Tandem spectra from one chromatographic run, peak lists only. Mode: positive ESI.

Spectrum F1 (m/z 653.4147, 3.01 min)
high (40-100%) | 89.061, 133.087, 635.384, 653.415
mid (10-40%) | 177.113, 636.389
low (0-10%) | 87.046, 90.065, 131.070, 134.091, 175.096, 178.116, 221.139, 265.164, 309.190, 353.219, 397.242, 591.359, 637.390

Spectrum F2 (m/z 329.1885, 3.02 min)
high (40-100%) | 89.061, 133.087, 144.077, 166.089, 177.113
mid (10-40%) | 188.104, 210.117
low (0-10%) | 90.065, 120.084, 122.066, 124.083, 134.090, 149.019, 156.110, 173.077, 175.097, 178.119, 189.106, 193.066, 195.124, 221.144, 232.130, 283.172, 287.144, 309.169, 318.703, 327.206

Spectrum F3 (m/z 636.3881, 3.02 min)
high (40-100%) | 89.061, 133.087, 177.112, 636.387
mid (10-40%) | 221.139, 265.165
low (0-10%) | 87.045, 90.065, 131.070, 134.091, 175.099, 178.116, 219.124, 222.141, 223.150, 239.148, 283.172, 309.191, 327.202, 353.216, 354.223, 371.228, 397.241, 441.267, 442.275, 459.279, 485.295, 503.301, 530.330, 547.334, 591.355, 617.383

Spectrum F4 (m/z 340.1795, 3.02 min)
high (40-100%) | 340.179
low (0-10%) | 89.061, 123.026, 133.087, 142.040, 144.074, 155.071, 169.146, 187.007, 188.104, 193.071, 195.062, 207.055, 221.140, 229.106, 233.078, 251.081, 271.131, 287.157, 303.166, 315.155, 319.694, 323.899, 329.686, 330.191, 337.171, 337.675, 338.173, 338.652

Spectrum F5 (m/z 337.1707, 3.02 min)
high (40-100%) | 337.171
mid (10-40%) | 89.061, 277.096
low (0-10%) | 80.056, 133.087, 134.089, 139.054, 144.078, 145.018, 152.061, 155.100, 161.065, 163.030, 166.089, 174.072, 177.113, 183.082, 188.105, 189.046, 196.087, 207.056, 210.117, 218.097, 232.130, 233.069, 249.120, 251.079, 262.127, 271.131, 276.154, 293.143, 315.157, 315.658, 318.709, 322.126, 329.185

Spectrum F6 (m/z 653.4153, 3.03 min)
high (40-100%) | 89.061, 133.087, 635.385, 653.415
mid (10-40%) | 177.112, 636.388
low (0-10%) | 87.046, 90.066, 131.072, 134.090, 175.097, 178.115, 221.141, 265.166, 309.191, 353.220, 397.238, 591.360, 637.392

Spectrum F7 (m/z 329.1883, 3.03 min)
high (40-100%) | 89.060, 133.088
mid (10-40%) | 144.077, 166.090, 177.113, 188.106, 329.190
low (0-10%) | 80.059, 87.045, 90.067, 134.089, 144.015, 173.079, 178.119, 184.955, 189.101, 199.030, 210.119, 217.099, 221.141, 224.161, 232.131, 243.153, 254.145, 265.170, 281.083, 283.176, 285.193, 295.092, 298.187, 307.086, 307.673

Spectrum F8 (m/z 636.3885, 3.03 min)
high (40-100%) | 89.061, 133.086, 177.112, 636.389
mid (10-40%) | 87.045, 221.139, 265.165, 309.191
low (0-10%) | 107.073, 131.069, 134.092, 175.095, 176.113, 178.118, 179.127, 222.139, 283.175, 327.204, 353.214, 371.222, 397.243, 415.260, 441.277, 485.308, 503.305, 529.326, 547.336, 591.365

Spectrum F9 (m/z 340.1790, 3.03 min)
high (40-100%) | 340.179
low (0-10%) | 89.062, 90.066, 106.036, 111.043, 120.048, 122.066, 128.070, 129.048, 133.086, 144.078, 155.069, 164.074, 166.093, 167.887, 177.101, 188.110, 193.066, 303.003, 317.146, 329.689, 334.716, 337.121, 337.169, 337.684, 338.173

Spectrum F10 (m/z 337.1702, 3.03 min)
high (40-100%) | 337.171
mid (10-40%) | 89.061, 144.078
low (0-10%) | 94.951, 133.086, 145.016, 163.026, 166.092, 174.074, 177.112, 184.803, 188.106, 189.042, 196.087, 205.093, 207.052, 210.117, 218.102, 221.140, 232.127, 233.071, 240.116, 249.119, 251.082, 259.084, 262.126, 271.134, 277.100, 293.144, 295.113, 315.156, 321.122, 329.181

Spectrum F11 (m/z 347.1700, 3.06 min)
high (40-100%) | 89.061, 133.087
mid (10-40%) | 87.045, 111.076, 124.079, 177.115, 199.121, 347.165
low (0-10%) | 103.036, 109.048, 137.034, 142.064, 142.089, 146.093, 155.100, 164.106, 166.094, 181.061, 221.146, 227.202, 233.059, 236.947, 238.098, 239.149, 243.162, 265.141, 265.164, 266.157, 271.054, 294.010, 327.078, 327.152, 340.210, 340.718, 345.157

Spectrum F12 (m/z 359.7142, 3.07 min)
high (40-100%) | 89.060, 133.087, 144.078, 166.092, 351.202
mid (10-40%) | 177.112, 188.103, 210.116, 221.138, 232.129, 276.159, 337.171, 340.713
low (0-10%) | 124.081, 134.092, 145.018, 163.030, 175.098, 181.042, 189.042, 189.108, 207.055, 233.072, 240.113, 251.084, 254.144, 265.166, 277.096, 283.176, 329.185, 351.709, 352.216

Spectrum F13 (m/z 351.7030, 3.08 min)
high (40-100%) | 89.061, 144.079
mid (10-40%) | 133.086, 166.091, 177.113, 188.105, 210.121
low (0-10%) | 87.045, 90.065, 131.069, 134.088, 166.067, 167.097, 173.076, 175.096, 178.115, 182.117, 186.891, 217.106, 221.137, 232.131, 239.151, 265.168, 283.177, 284.178, 307.139, 329.184, 331.170

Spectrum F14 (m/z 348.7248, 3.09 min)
high (40-100%) | 89.061, 133.087, 177.113
mid (10-40%) | 102.068, 124.082, 144.078, 155.099, 166.092, 199.125, 221.138, 340.209
low (0-10%) | 80.055, 87.045, 90.065, 107.070, 131.071, 134.092, 142.091, 146.097, 164.106, 175.095, 178.119, 188.105, 210.118, 239.153, 243.153, 265.164, 283.173, 309.190, 327.208, 340.708, 347.165

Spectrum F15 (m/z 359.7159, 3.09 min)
high (40-100%) | 89.061, 133.088, 144.078, 166.089, 177.113, 188.104, 210.117, 351.203
mid (10-40%) | 189.044, 207.055, 221.138, 232.131, 233.071, 240.114, 251.079, 254.147, 262.128, 276.157, 277.096, 329.182, 337.170, 337.670, 340.713, 351.703
low (0-10%) | 90.065, 163.029, 199.092, 218.098, 340.220, 341.218, 347.137

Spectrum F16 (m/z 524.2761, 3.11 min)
high (40-100%) | 524.275
low (0-10%) | 88.054, 107.076, 121.047, 145.062, 151.020, 152.943, 187.081, 191.979, 201.078, 227.059, 231.103, 232.133, 237.155, 258.107, 288.089, 325.011, 335.147, 338.135, 372.109, 373.098, 389.929, 407.714, 411.811, 431.130, 433.180, 437.237, 460.241, 463.247, 465.272, 469.244, 476.405, 481.255, 499.662, 510.904, 515.257

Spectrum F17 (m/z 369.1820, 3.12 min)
high (40-100%) | 369.184
mid (10-40%) | 89.062, 133.084, 177.117, 367.168
low (0-10%) | 80.059, 102.067, 103.041, 119.004, 121.084, 131.074, 146.097, 147.041, 148.039, 162.047, 171.060, 212.080, 214.052, 243.145, 243.940, 245.068, 245.939, 250.073, 252.954, 253.194, 265.944, 295.091, 298.722, 308.183, 310.202, 317.746, 339.232, 359.193, 362.216

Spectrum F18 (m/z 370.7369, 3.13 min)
high (40-100%) | 89.061, 133.087, 177.113
mid (10-40%) | 80.057, 102.071, 155.101, 166.093, 199.128, 221.141, 362.224
low (0-10%) | 90.064, 107.069, 111.073, 115.081, 117.091, 124.069, 124.081, 134.087, 142.091, 144.077, 146.099, 164.102, 175.101, 188.108, 208.137, 243.153, 265.165, 283.178, 327.202, 340.214, 362.717, 363.226, 369.178

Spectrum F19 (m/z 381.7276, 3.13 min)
high (40-100%) | 89.060, 133.087, 166.091, 188.104, 373.215
mid (10-40%) | 144.078, 177.114, 199.125, 210.117, 221.142, 232.129, 254.144, 277.100, 359.185, 362.224, 362.729, 373.711
low (0-10%) | 80.056, 87.047, 90.064, 134.090, 145.014, 175.099, 178.119, 189.045, 196.092, 207.053, 218.094, 233.074, 251.078, 265.167, 276.162, 329.181, 363.225

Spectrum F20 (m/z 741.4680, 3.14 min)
high (40-100%) | 89.060, 133.087, 723.438, 741.467
mid (10-40%) | 177.113, 724.443
low (0-10%) | 87.045, 90.063, 117.081, 131.073, 134.091, 135.095, 174.084, 175.097, 221.143, 265.165, 267.183, 353.219, 441.262, 573.342, 679.410, 723.255, 724.385, 725.444, 726.444

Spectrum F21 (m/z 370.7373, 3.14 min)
high (40-100%) | 89.061, 133.087, 177.113
mid (10-40%) | 124.083, 144.078, 155.100, 199.126, 221.140, 362.225
low (0-10%) | 80.056, 90.064, 102.069, 117.092, 131.071, 134.089, 142.096, 146.094, 151.095, 164.106, 166.089, 168.108, 188.105, 195.125, 210.119, 232.129, 239.152, 243.155, 265.166, 283.173, 309.194, 340.212, 362.724, 369.180

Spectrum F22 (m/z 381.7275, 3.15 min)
high (40-100%) | 89.061, 133.087, 166.090, 188.105, 373.214
mid (10-40%) | 144.078, 177.113, 210.119, 221.138, 232.131, 254.146, 277.097, 359.182, 362.226, 362.723, 374.217
low (0-10%) | 87.045, 90.063, 107.073, 122.064, 155.102, 163.029, 178.113, 199.094, 207.057, 217.104, 233.073, 251.086, 262.125, 293.151, 306.149, 321.121, 351.204, 359.678, 373.719

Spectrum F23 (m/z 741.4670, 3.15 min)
high (40-100%) | 89.061, 133.087, 723.435, 741.466
mid (10-40%) | 87.046, 177.113, 724.445
low (0-10%) | 90.065, 131.069, 134.090, 135.093, 175.097, 178.115, 219.124, 221.137, 265.163, 283.172, 353.214, 397.243, 415.260, 485.290, 529.322, 679.411, 725.447, 734.339

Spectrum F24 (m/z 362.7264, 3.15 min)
high (40-100%) | 89.061, 133.087
mid (10-40%) | 80.056, 102.069, 124.083, 146.096, 155.101, 177.113
low (0-10%) | 87.045, 90.064, 111.072, 131.072, 134.089, 164.108, 178.117, 199.127, 221.140, 239.151, 243.153, 309.198

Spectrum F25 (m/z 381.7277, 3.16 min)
high (40-100%) | 89.061, 133.087, 144.078, 166.091, 373.215
mid (10-40%) | 177.113, 188.106, 189.045, 210.118, 221.137, 232.130, 233.071, 277.097, 359.683, 362.724, 373.713
low (0-10%) | 87.044, 102.068, 124.083, 131.069, 134.096, 145.017, 151.075, 163.029, 207.054, 218.099, 240.113, 243.150, 249.114, 251.077, 254.146, 331.171, 359.181, 362.219

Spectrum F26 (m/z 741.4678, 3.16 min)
high (40-100%) | 89.061, 133.086, 723.440, 741.465
mid (10-40%) | 87.045, 177.114, 724.435
low (0-10%) | 103.038, 117.070, 117.093, 131.071, 134.092, 135.090, 175.096, 221.137, 303.020, 308.145, 309.191, 345.152, 353.219, 378.213, 397.245, 404.883, 424.057, 427.288, 485.297, 514.977, 528.602, 547.073, 552.163, 573.355, 579.097, 639.206, 725.445, 739.346, 739.473

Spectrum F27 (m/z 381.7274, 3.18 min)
high (40-100%) | 89.061, 133.087
mid (10-40%) | 90.067, 102.071, 144.078, 155.101, 166.090, 177.111, 188.104, 196.080, 210.119, 232.134, 251.079, 373.213, 373.718
low (0-10%) | 80.056, 87.045, 131.072, 207.055, 221.137, 233.072, 240.122, 250.183, 263.142, 279.157, 283.182, 305.172, 327.203, 362.730, 363.223, 373.965

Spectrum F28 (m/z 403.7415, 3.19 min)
high (40-100%) | 89.061, 133.087, 166.092, 177.113, 395.229
mid (10-40%) | 144.077, 188.105, 210.119, 221.140, 232.131, 254.144, 265.170, 276.158, 384.236
low (0-10%) | 87.045, 124.085, 131.070, 155.102, 163.028, 199.127, 207.052, 218.098, 233.077, 251.083, 262.121, 277.097, 331.175, 362.229, 373.212, 381.196, 381.707, 384.740, 392.749, 395.726, 396.238, 397.225

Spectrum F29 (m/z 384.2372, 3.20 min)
high (40-100%) | 89.061, 133.087, 177.113
mid (10-40%) | 80.055, 87.045, 102.068, 124.083, 155.101, 199.127, 221.140
low (0-10%) | 90.064, 91.078, 111.073, 131.069, 134.086, 135.100, 142.094, 146.094, 156.104, 164.105, 168.108, 175.097, 178.114, 190.123, 243.157, 265.165, 283.179, 309.187

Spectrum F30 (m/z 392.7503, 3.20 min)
high (40-100%) | 89.061, 133.087, 177.112
mid (10-40%) | 102.068, 124.082, 144.078, 155.101, 199.130, 210.118, 221.141
low (0-10%) | 80.056, 87.046, 90.064, 131.073, 134.090, 146.091, 151.095, 164.103, 166.093, 168.110, 178.114, 188.103, 222.138, 232.130, 239.148, 243.148, 254.139, 265.165, 283.181, 331.174, 340.210, 362.229, 371.227, 384.154, 384.237, 391.192

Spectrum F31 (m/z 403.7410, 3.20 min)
high (40-100%) | 89.061, 133.087, 177.113, 188.105, 395.224
mid (10-40%) | 80.056, 90.066, 102.069, 144.078, 166.093, 210.117, 221.141, 251.084, 254.145, 276.157, 384.235, 395.729, 396.232
low (0-10%) | 87.045, 124.082, 161.065, 189.045, 196.085, 217.107, 232.131, 233.071, 243.152, 287.145, 321.120, 337.170, 340.208, 351.204, 381.199, 384.740, 392.747

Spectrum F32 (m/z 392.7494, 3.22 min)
high (40-100%) | 89.062, 102.069, 133.088, 177.114
mid (10-40%) | 80.056, 87.045, 103.042, 124.080, 134.092, 144.078, 146.095, 199.125, 221.139
low (0-10%) | 90.064, 155.100, 163.107, 164.103, 166.095, 175.096, 188.099, 243.156, 265.164, 311.222, 333.914, 336.075, 352.194, 362.233, 363.231, 372.233, 384.235, 384.741, 391.190

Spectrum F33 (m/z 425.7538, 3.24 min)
high (40-100%) | 89.061, 133.087, 417.240
mid (10-40%) | 144.079, 166.092, 177.112, 188.105, 199.124, 210.119, 221.139, 232.131, 254.145, 265.165, 406.249, 406.753, 414.763, 417.743
low (0-10%) | 90.064, 102.069, 124.082, 131.066, 134.087, 178.118, 190.123, 196.088, 207.054, 243.151, 276.157, 277.099, 298.173, 393.238, 395.231, 403.209, 407.253, 415.264, 418.246

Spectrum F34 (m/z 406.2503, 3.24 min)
high (40-100%) | 89.061, 133.088, 177.114
mid (10-40%) | 87.044, 124.081, 146.095, 155.101, 199.126, 221.141
low (0-10%) | 78.937, 80.056, 90.064, 102.068, 107.073, 111.073, 112.041, 131.072, 144.076, 164.106, 168.109, 175.094, 176.103, 179.126, 188.105, 219.122, 221.100, 223.156, 239.152, 283.179, 347.156, 391.719, 403.711

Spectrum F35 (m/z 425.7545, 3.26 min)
high (40-100%) | 89.062, 133.087, 417.246
mid (10-40%) | 144.077, 166.094, 177.113, 188.106, 199.128, 210.117, 221.138, 232.131, 254.143, 406.254, 406.757, 417.740
low (0-10%) | 80.881, 87.045, 88.049, 102.070, 124.081, 167.095, 175.095, 274.175, 277.104, 393.206, 403.209, 414.763, 418.245, 419.222

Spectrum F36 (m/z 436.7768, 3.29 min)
high (40-100%) | 89.061, 133.088, 177.112
mid (10-40%) | 131.072, 144.077, 155.101, 166.090, 188.107, 199.125, 221.139, 243.153, 428.265, 428.766, 435.222
low (0-10%) | 87.045, 102.069, 124.081, 134.090, 146.096, 175.096, 208.137, 210.119, 232.138, 244.159, 265.164, 283.176, 309.194, 415.257, 429.272, 436.776

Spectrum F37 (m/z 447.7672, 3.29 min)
high (40-100%) | 89.060, 133.087, 144.077, 177.112, 188.105, 439.254
mid (10-40%) | 102.069, 134.089, 163.027, 166.095, 210.118, 221.142, 232.132, 243.152, 254.144, 276.157, 428.264, 436.776, 439.756
low (0-10%) | 90.065, 155.104, 183.078, 233.071, 239.147, 265.166, 287.177, 295.686, 298.169, 417.239, 428.220

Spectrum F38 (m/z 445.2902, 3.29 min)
high (40-100%) | 89.061, 133.087, 428.263, 439.255
mid (10-40%) | 155.101, 166.095, 177.112, 188.102, 210.116, 221.139, 232.129, 243.155, 265.165, 277.096, 436.783, 437.279, 443.239
low (0-10%) | 90.062, 102.061, 124.081, 134.091, 195.127, 199.125, 230.151, 233.071, 254.141, 266.169, 321.124, 353.234, 406.250, 428.765, 437.782, 439.760, 443.203, 443.437, 443.734

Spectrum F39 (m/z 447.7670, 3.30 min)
high (40-100%) | 89.061, 133.087, 177.114, 439.255
mid (10-40%) | 144.077, 166.092, 188.104, 199.125, 210.118, 221.140, 232.130, 243.149, 254.146, 428.264, 428.764, 436.774, 439.755
low (0-10%) | 87.047, 102.067, 117.093, 124.079, 131.072, 134.091, 155.098, 175.093, 187.032, 251.083, 265.170, 266.173, 276.155, 298.171, 437.275

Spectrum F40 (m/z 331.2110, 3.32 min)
high (40-100%) | 331.210
mid (10-40%) | 329.195
low (0-10%) | 115.052, 142.138, 183.118, 201.136, 207.057, 209.081, 209.106, 212.122, 220.026, 225.136, 227.087, 237.100, 239.063, 240.088, 250.039, 255.123, 258.972, 272.142, 275.081, 285.125, 285.161, 286.225, 286.988, 288.954, 291.167, 296.097, 297.997, 309.172, 315.160, 318.047, 321.822, 328.668, 329.676

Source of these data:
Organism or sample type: Homo sapiens
Instrument: maXis impact HD
Preparation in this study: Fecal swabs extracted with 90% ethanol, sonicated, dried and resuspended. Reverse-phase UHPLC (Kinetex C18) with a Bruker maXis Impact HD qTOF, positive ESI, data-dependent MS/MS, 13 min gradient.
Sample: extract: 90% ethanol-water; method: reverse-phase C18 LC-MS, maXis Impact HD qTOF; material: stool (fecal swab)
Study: American Gut Phase 1 - Metabolomics
